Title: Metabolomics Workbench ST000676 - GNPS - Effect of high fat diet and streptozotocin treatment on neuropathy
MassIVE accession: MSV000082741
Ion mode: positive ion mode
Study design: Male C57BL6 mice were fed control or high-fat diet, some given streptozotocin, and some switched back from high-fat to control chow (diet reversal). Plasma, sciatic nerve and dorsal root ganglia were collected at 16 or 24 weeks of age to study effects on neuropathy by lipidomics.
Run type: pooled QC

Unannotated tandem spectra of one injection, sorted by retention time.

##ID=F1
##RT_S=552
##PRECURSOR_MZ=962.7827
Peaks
[369.3527,12];
[370.3536,11];
[601.5187,56];
[625.5160,12];
[645.4921,9];
[647.5019,12];
[648.5690,7];
[649.5770,9];
[651.5283,7];
[665.5063,6];
[683.5381,9];
[683.6257,12];
[684.5376,8];
[684.5678,6];
[684.6025,7];
[927.7404,100];
[945.7285,14];
[945.7604,19]

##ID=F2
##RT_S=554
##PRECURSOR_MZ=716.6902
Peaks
[59.0631,13];
[420.3102,1];
[460.3534,1];
[609.2512,1];
[639.6275,1];
[699.4896,1];
[699.5765,3];
[699.6112,3];
[716.6904,100]

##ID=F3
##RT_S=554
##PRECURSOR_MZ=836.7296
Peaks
[184.0731,2];
[515.4049,2];
[517.4213,2];
[521.4504,1];
[523.4686,8];
[537.4504,10];
[549.4907,10];
[551.4875,1];
[551.5107,2];
[563.4650,20];
[565.4758,1];
[565.4980,3];
[577.5201,5];
[591.4988,12];
[619.5502,2];
[819.6685,2];
[819.7180,7];
[836.7277,100]

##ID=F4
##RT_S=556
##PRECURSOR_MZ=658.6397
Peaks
[360.3519,14];
[640.6298,100];
[658.6437,11]

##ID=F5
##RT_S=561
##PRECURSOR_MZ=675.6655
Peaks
[360.3527,14];
[640.6289,100];
[675.6665,14]

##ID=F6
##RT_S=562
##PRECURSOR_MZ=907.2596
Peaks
[147.0642,1];
[207.0379,1];
[221.0824,2];
[267.0012,1];
[281.0511,2];
[295.1042,1];
[341.0156,2];
[342.0292,1];
[355.0673,5];
[356.0740,5];
[429.0865,8];
[430.0875,6];
[503.1035,1];
[504.1064,1];
[604.5438,1];
[889.7140,1];
[890.2460,1];
[907.2595,100]

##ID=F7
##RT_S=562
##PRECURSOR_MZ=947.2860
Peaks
[59.0631,3];
[370.2279,1];
[664.5016,1];
[862.5526,1];
[887.0762,1];
[887.5513,2];
[947.2902,100]

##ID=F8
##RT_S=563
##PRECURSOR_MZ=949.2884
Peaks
[59.0642,3];
[835.1431,1];
[913.5577,1];
[946.2137,1];
[949.2858,100]

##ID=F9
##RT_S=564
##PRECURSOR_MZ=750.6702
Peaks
[88.1127,14];
[451.3793,2];
[453.3947,9];
[463.3710,1];
[477.3945,4];
[479.4087,1];
[491.4072,3];
[493.4174,1];
[505.4168,1];
[519.4336,1];
[533.4511,1];
[547.4666,1];
[549.4832,1];
[561.4885,3];
[563.4964,1];
[575.5103,3];
[748.2560,1];
[750.6721,100]

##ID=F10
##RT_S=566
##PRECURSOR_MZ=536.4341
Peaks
[81.0687,4];
[123.1192,1];
[133.1062,5];
[144.0990,5];
[159.1139,5];
[169.0981,1];
[171.1129,3];
[173.1295,8];
[207.0334,3];
[237.1643,2];
[281.0558,3];
[331.2492,6];
[444.3935,4];
[467.3509,7];
[536.4354,100]

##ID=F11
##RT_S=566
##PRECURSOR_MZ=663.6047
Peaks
[277.2161,16];
[295.2268,31];
[369.3518,100];
[495.2648,10];
[551.3331,11];
[607.3917,15]

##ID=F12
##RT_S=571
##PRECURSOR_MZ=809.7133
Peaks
[88.1137,8];
[184.0754,8];
[522.4591,3];
[523.4703,3];
[524.4827,2];
[549.4855,2];
[550.4894,13];
[552.4981,2];
[577.5155,9];
[577.5479,3];
[578.5234,40];
[626.5355,3];
[626.5770,5];
[750.5268,4];
[751.6400,2];
[792.7012,2];
[809.7197,100]

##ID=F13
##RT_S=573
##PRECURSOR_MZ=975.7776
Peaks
[59.0617,100];
[102.1271,86];
[219.1766,45];
[769.6573,63];
[917.7037,69]

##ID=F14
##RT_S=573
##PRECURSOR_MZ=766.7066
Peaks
[465.3911,14];
[466.3953,33];
[467.4038,70];
[468.4116,100];
[469.4151,87];
[491.4084,24];
[492.4108,70];
[493.4166,82];
[494.4270,13];
[519.4435,12];
[520.4441,40];
[521.4485,44];
[548.4722,34];
[549.4754,59];
[576.5068,50];
[577.5088,88];
[605.5403,12];
[749.6550,11]

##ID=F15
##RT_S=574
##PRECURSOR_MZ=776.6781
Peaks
[264.2690,3];
[479.4116,6];
[502.4946,3];
[503.4033,8];
[503.4323,2];
[505.4183,1];
[549.4845,2];
[575.5014,29];
[758.7339,14];
[776.6708,100]

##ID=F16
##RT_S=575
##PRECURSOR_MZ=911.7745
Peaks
[598.4835,5];
[599.5021,47];
[600.5063,100];
[601.5169,40];
[602.5206,89];
[612.4733,7];
[613.4841,5];
[614.4985,4];
[624.5062,5];
[795.6426,4];
[894.7273,54]

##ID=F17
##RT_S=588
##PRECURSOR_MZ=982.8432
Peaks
[88.1137,4];
[603.5274,10];
[771.6273,5];
[878.6099,4];
[897.6875,55];
[897.7543,10];
[897.7955,4];
[900.7045,100];
[924.7087,93];
[924.7629,5];
[938.6639,9]

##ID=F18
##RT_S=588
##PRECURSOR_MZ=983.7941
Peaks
[88.1151,4];
[323.1923,3];
[637.4763,2];
[797.6699,6];
[821.6562,3];
[898.6846,4];
[898.7066,8];
[901.7128,9];
[901.7391,2];
[906.7816,2];
[923.6859,15];
[923.7307,3];
[924.6648,5];
[925.6780,3];
[925.7255,7];
[925.7803,2];
[939.7283,3];
[983.7933,100]

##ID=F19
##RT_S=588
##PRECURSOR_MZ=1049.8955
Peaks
[184.0739,11];
[659.4518,3];
[683.4550,2];
[767.6442,2];
[769.6497,2];
[771.6428,33];
[899.6974,1];
[936.5390,2];
[989.7211,2];
[1031.8632,2];
[1031.8987,6];
[1031.9403,3];
[1049.8959,100]

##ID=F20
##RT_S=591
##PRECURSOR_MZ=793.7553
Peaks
[493.4240,23];
[494.4288,38];
[495.4406,63];
[496.4438,100];
[519.4405,50];
[520.4435,91];
[521.4551,13];
[522.4590,23];
[547.4716,26];
[548.4745,55];
[549.4878,5];
[550.4880,12];
[575.5033,36];
[576.5062,97];
[578.5223,11];
[603.5338,6];
[604.5377,18];
[776.6764,9]

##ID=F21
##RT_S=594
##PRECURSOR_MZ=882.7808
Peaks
[197.0802,8];
[583.4708,13];
[585.4850,100];
[587.5007,67];
[597.4857,58];
[599.5012,33];
[601.5204,15];
[824.6853,8];
[847.7120,10];
[865.7219,82]

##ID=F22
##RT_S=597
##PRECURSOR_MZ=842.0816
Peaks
[313.2722,28];
[521.4583,55];
[545.4516,19];
[547.4924,28];
[569.4509,19];
[575.5020,100];
[625.5253,10];
[741.0106,44]

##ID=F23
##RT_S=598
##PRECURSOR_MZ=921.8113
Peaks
[287.2364,6];
[337.2740,10];
[338.2770,6];
[573.4874,6];
[574.4910,10];
[599.5030,57];
[600.5064,100];
[601.5187,13];
[602.5201,24];
[622.4908,11];
[623.5031,29];
[624.5065,60];
[625.5182,5];
[626.5228,12];
[648.5070,6];
[650.5233,6];
[886.7354,6];
[904.7465,71]

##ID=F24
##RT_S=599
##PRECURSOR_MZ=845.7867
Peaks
[261.2219,10];
[545.4568,23];
[546.4609,40];
[547.4723,52];
[548.4761,93];
[549.4882,56];
[550.4907,100];
[571.4725,32];
[572.4766,64];
[573.4879,31];
[574.4916,62];
[575.5046,11];
[576.5062,24];
[599.5048,32];
[600.5072,78];
[602.5222,20];
[810.7034,16];
[828.7173,84]

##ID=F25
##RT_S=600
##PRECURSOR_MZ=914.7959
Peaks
[601.5215,4];
[603.5346,86];
[615.4986,5];
[897.7532,19];
[914.7859,100]

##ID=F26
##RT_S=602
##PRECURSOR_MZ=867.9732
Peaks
[88.1142,47];
[552.5032,25];
[565.4854,12];
[565.8065,23];
[575.5029,17];
[576.5125,29];
[577.5236,34];
[578.5192,61];
[579.5192,100];
[580.5340,82];
[594.5148,21];
[595.4541,17];
[597.4914,17];
[599.4958,13];
[607.5811,35];
[608.5609,21];
[612.8731,22];
[850.7731,31]

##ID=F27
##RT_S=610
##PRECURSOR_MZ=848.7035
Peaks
[547.4713,19];
[548.4761,52];
[549.4825,80];
[550.4915,95];
[551.4948,100];
[552.5070,10];
[553.5098,10];
[573.4872,22];
[574.4922,74];
[575.4969,97];
[576.5073,60];
[577.5098,69];
[578.5255,5];
[601.5200,11];
[602.5219,46];
[603.5276,59];
[813.7264,9];
[831.7357,36]

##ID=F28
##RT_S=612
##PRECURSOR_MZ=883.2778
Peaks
[577.8246,6];
[578.8129,33];
[579.8340,24];
[579.8510,11];
[580.8314,17];
[581.8338,9];
[599.5015,28];
[600.4829,9];
[600.5104,37];
[601.5094,14];
[602.5174,19];
[603.5361,19];
[610.8673,11];
[610.8870,5];
[611.8661,6];
[621.4709,6];
[877.7274,100];
[883.2877,81]

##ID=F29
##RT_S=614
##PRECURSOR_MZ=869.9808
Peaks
[88.1139,61];
[233.1922,27];
[236.2398,55];
[264.2715,39];
[265.2719,77];
[313.2761,32];
[523.4703,54];
[524.4816,54];
[549.4952,84];
[573.4905,57];
[575.4967,29];
[577.5139,100];
[596.4539,58];
[596.4907,80];
[599.4861,44];
[782.5436,66];
[851.7277,35];
[855.7012,52]

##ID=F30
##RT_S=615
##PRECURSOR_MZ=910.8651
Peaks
[262.2518,6];
[264.2682,6];
[287.2371,8];
[563.5037,19];
[577.5220,20];
[587.5021,6];
[589.5198,100];
[591.5350,9];
[601.5191,9];
[611.5073,30];
[612.6022,15];
[613.5220,19];
[623.5068,20];
[625.5248,16];
[637.5182,16];
[651.5350,11];
[892.8495,92];
[893.7607,49]

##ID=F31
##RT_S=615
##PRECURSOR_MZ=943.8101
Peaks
[88.1131,100];
[89.0713,4];
[89.1150,10];
[631.5949,5];
[632.5581,7];
[639.4962,6];
[661.4266,4];
[877.7029,8];
[877.7363,6];
[926.7500,4]

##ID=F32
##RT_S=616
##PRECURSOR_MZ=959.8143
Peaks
[877.7257,100];
[901.7063,5]

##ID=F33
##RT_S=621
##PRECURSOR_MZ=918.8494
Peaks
[88.1132,27];
[612.8855,4];
[613.8910,63];
[614.8945,19];
[918.8459,100]

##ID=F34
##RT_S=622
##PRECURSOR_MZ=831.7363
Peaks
[313.2741,4];
[549.4885,13];
[549.5138,6];
[551.4891,6];
[551.5098,29];
[575.5056,44];
[577.4935,4];
[603.5262,8];
[813.6956,2];
[813.7299,3];
[831.7411,100]

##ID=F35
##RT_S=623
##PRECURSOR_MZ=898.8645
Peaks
[203.1780,5];
[269.2260,6];
[287.2362,10];
[313.2724,9];
[339.2884,7];
[551.5027,13];
[575.5020,8];
[577.5187,100];
[579.5293,6];
[597.4891,4];
[599.5044,44];
[601.5188,26];
[603.5320,8];
[625.5186,39];
[881.7594,36]

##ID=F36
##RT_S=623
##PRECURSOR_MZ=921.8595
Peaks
[88.1132,11];
[102.1285,5];
[576.4792,5];
[577.5312,6];
[613.8950,18];
[614.8984,64];
[615.8943,92];
[616.9056,100];
[617.9041,8];
[625.5148,4];
[633.8567,7];
[665.4545,5];
[918.7558,5];
[918.7858,5];
[921.8487,93]

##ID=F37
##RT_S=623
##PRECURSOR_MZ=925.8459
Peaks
[203.1785,6];
[269.2257,6];
[287.2368,10];
[339.2889,7];
[577.5163,12];
[578.5222,19];
[602.5214,6];
[603.5344,56];
[604.5385,100];
[623.5042,9];
[624.5069,21];
[625.5200,22];
[626.5239,43];
[627.5356,9];
[628.5381,21];
[651.5322,6];
[652.5372,19];
[908.7779,59]

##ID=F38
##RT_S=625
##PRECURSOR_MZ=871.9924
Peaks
[264.2640,18];
[551.5017,18];
[572.4670,18];
[573.4924,58];
[574.4631,18];
[574.4842,47];
[575.5042,100];
[576.4987,22];
[577.5038,49];
[589.4958,14];
[597.4838,43];
[598.4586,18];
[598.4917,18];
[599.4938,63];
[600.5178,41];
[601.5304,14];
[626.5065,23];
[854.7325,65]

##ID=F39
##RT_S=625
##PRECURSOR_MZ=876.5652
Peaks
[575.5026,33];
[576.5061,89];
[577.5112,100];
[578.5212,85];
[579.5243,74];
[601.5186,30];
[602.5223,93];
[603.5257,90];
[604.5371,8];
[605.5391,8];
[841.7509,5];
[858.7606,4];
[859.7659,27]

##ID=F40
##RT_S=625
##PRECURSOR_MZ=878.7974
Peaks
[575.5026,1];
[576.5077,5];
[577.5085,11];
[578.5145,16];
[579.5217,16];
[580.5291,13];
[581.5299,8];
[602.5239,4];
[603.5260,10];
[604.5260,15];
[605.5291,10];
[606.5464,1];
[861.7786,4];
[878.7985,100]

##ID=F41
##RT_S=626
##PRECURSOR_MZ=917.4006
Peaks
[611.8799,16];
[612.8845,100];
[613.8915,74];
[614.8947,10]

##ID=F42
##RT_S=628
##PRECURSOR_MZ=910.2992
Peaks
[601.5047,3];
[604.8457,2];
[605.8085,1];
[605.8419,12];
[606.8502,12];
[607.8415,9];
[607.8738,9];
[608.8398,5];
[608.8653,11];
[609.8759,11];
[610.8682,9];
[611.8774,9];
[612.8497,1];
[612.8846,1];
[627.5406,1];
[653.5579,3];
[905.7548,16];
[910.3083,100]

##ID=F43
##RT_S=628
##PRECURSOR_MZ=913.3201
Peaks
[264.2673,3];
[591.5300,7];
[592.5400,1];
[607.8585,2];
[608.8559,22];
[609.8619,24];
[610.8728,19];
[611.8798,12];
[612.8848,7];
[613.5262,2];
[613.8910,3];
[614.6156,2];
[614.6351,1];
[625.5174,2];
[894.8655,15];
[895.8569,2];
[895.8915,1];
[913.3244,100]

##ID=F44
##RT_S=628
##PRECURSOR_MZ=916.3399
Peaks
[610.8705,4];
[611.8799,43];
[612.8864,41];
[613.8888,15];
[614.8954,2];
[916.3414,100]

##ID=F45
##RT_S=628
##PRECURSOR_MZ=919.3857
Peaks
[612.8898,4];
[613.8914,57];
[614.8965,100];
[615.8958,7]

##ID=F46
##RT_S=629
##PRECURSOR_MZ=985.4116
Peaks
[88.1135,9];
[102.1302,9];
[985.4138,100]

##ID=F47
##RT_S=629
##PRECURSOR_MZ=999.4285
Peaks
[88.1163,2];
[102.1294,11];
[613.8984,24];
[879.7329,31];
[894.8686,12];
[999.4303,100]

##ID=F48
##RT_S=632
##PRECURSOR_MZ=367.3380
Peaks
[88.1131,100];
[89.1160,27];
[107.0848,5];
[145.1059,4];
[159.1166,4];
[227.1756,6];
[322.3109,10];
[367.3389,49]

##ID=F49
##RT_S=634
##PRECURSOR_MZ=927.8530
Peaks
[203.1790,7];
[269.2261,7];
[287.2372,11];
[339.2878,8];
[341.3062,7];
[577.5204,7];
[578.5184,12];
[603.5356,12];
[604.5390,20];
[605.5505,53];
[606.5544,100];
[625.5187,19];
[626.5226,40];
[627.5352,25];
[628.5389,49];
[653.5511,7];
[654.5524,18];
[910.7965,52]

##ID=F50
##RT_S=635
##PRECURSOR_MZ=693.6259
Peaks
[369.3516,27];
[370.3538,66];
[371.3568,100];
[372.3622,26];
[693.6307,61]

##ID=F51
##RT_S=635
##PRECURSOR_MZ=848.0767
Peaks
[547.4727,18];
[548.4709,62];
[549.4924,59];
[550.4623,18];
[550.4995,100];
[551.5040,44];
[552.4891,24];
[574.4886,48];
[574.5010,30];
[574.5270,18];
[575.4724,12];
[575.5079,54];
[576.5089,30];
[576.5204,27];
[576.5309,12];
[577.5040,18];
[578.5374,12];
[602.5165,18]

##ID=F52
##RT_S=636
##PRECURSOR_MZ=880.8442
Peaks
[577.5138,15];
[578.5185,41];
[579.5236,87];
[580.5280,100];
[581.5316,70];
[582.5392,8];
[583.5447,6];
[603.5335,5];
[604.5362,16];
[605.5397,47];
[606.5410,70];
[607.5470,45];
[863.7872,7]

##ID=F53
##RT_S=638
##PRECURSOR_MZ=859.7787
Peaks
[564.5435,2];
[575.4968,2];
[577.5195,35];
[579.5363,8];
[603.5392,24];
[841.7711,4];
[859.7770,100]

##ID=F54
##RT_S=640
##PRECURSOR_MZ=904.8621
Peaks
[575.4991,7];
[601.5199,10];
[602.5229,34];
[603.5302,62];
[604.5385,85];
[605.5425,100];
[606.5527,30];
[607.5575,36];
[630.5536,4];
[631.5596,10];
[887.7965,18]

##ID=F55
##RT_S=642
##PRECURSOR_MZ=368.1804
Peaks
[88.1121,100];
[89.1160,37];
[135.1181,11];
[161.1312,11];
[175.1445,5];
[176.1481,8];
[189.1644,11];
[243.2057,15];
[257.2232,15]

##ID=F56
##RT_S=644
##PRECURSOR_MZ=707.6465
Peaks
[59.0661,16];
[369.3575,19];
[370.3539,3];
[707.6420,100]

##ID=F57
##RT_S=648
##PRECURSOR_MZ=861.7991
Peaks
[551.5090,6];
[561.5209,2];
[562.5148,5];
[563.5364,4];
[564.5405,5];
[564.5584,3];
[576.5062,4];
[577.5027,4];
[577.5248,16];
[579.5370,51];
[587.5383,4];
[588.5343,11];
[590.5512,4];
[605.5451,23];
[605.5880,3];
[861.7956,100]

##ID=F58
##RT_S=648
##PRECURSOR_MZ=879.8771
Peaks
[577.5194,65];
[578.5229,95];
[579.5344,63];
[580.5375,92];
[605.5508,62];
[606.5544,100];
[862.7919,6]

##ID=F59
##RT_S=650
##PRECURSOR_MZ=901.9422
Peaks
[578.5235,5];
[600.5096,14];
[601.5211,47];
[602.5204,100];
[603.5336,31];
[604.5329,60];
[620.6265,4];
[884.7693,23];
[898.9424,7]

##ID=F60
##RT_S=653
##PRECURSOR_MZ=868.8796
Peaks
[579.5349,37];
[580.5383,96];
[581.5412,100]

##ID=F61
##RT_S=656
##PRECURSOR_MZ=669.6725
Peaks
[369.3518,70];
[370.3554,100]

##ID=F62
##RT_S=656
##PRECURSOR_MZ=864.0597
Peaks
[562.5333,5];
[563.5388,43];
[564.5413,93];
[565.5544,7];
[566.5607,15];
[576.5127,5];
[577.5173,8];
[578.5223,19];
[589.5574,39];
[590.5600,100];
[592.5778,5];
[604.5422,6];
[846.7992,23]

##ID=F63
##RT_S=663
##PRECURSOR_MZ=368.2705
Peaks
[88.1126,100];
[89.1168,47];
[271.2404,5];
[368.2706,68]

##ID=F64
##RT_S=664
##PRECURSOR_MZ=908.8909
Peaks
[577.5190,4];
[578.5171,8];
[579.5362,27];
[605.5475,17];
[606.5544,69];
[607.5583,100];
[608.5682,42];
[609.5715,42];
[634.5864,10];
[635.5904,32]

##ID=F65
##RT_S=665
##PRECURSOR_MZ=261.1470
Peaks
[95.0901,21];
[98.9758,97];
[107.0848,68];
[142.0385,100];
[149.1348,80];
[261.1497,35]

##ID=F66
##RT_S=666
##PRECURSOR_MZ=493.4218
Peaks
[102.1278,100];
[103.1304,31]

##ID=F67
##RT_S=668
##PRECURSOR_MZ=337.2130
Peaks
[59.0617,100];
[337.2086,47]

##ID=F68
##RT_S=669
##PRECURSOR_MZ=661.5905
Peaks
[167.9945,1];
[293.2405,5];
[301.1362,13];
[301.1564,1];
[661.5973,100]

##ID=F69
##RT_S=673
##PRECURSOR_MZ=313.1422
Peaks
[91.0559,87];
[105.0239,11];
[149.0232,100];
[205.0869,35];
[313.1404,57]

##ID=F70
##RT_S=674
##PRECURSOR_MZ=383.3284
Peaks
[157.0991,4];
[301.1395,92];
[383.3326,100]

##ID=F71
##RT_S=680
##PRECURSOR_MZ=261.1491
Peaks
[59.0647,25];
[60.0455,6];
[98.9739,94];
[140.0037,29];
[141.0025,29];
[242.9678,77];
[261.1507,100]

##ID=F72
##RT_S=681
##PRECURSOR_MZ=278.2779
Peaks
[98.9761,11];
[149.0228,100];
[158.0127,30];
[205.0865,17];
[243.1286,4]

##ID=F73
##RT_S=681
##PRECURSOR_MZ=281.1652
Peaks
[149.0227,58];
[150.0261,84];
[151.0281,100];
[206.0879,8];
[207.0914,20];
[281.1649,27]

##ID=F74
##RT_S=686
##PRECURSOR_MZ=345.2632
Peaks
[88.1143,11];
[104.9932,11];
[155.0302,10];
[198.9053,11];
[199.0128,11];
[226.9940,35];
[240.9624,17];
[259.9510,11];
[262.9797,46];
[277.2227,14];
[284.9227,25];
[285.1657,100];
[309.2381,19];
[309.2487,11];
[327.2307,17];
[327.2460,12];
[328.0815,68];
[345.2632,28]
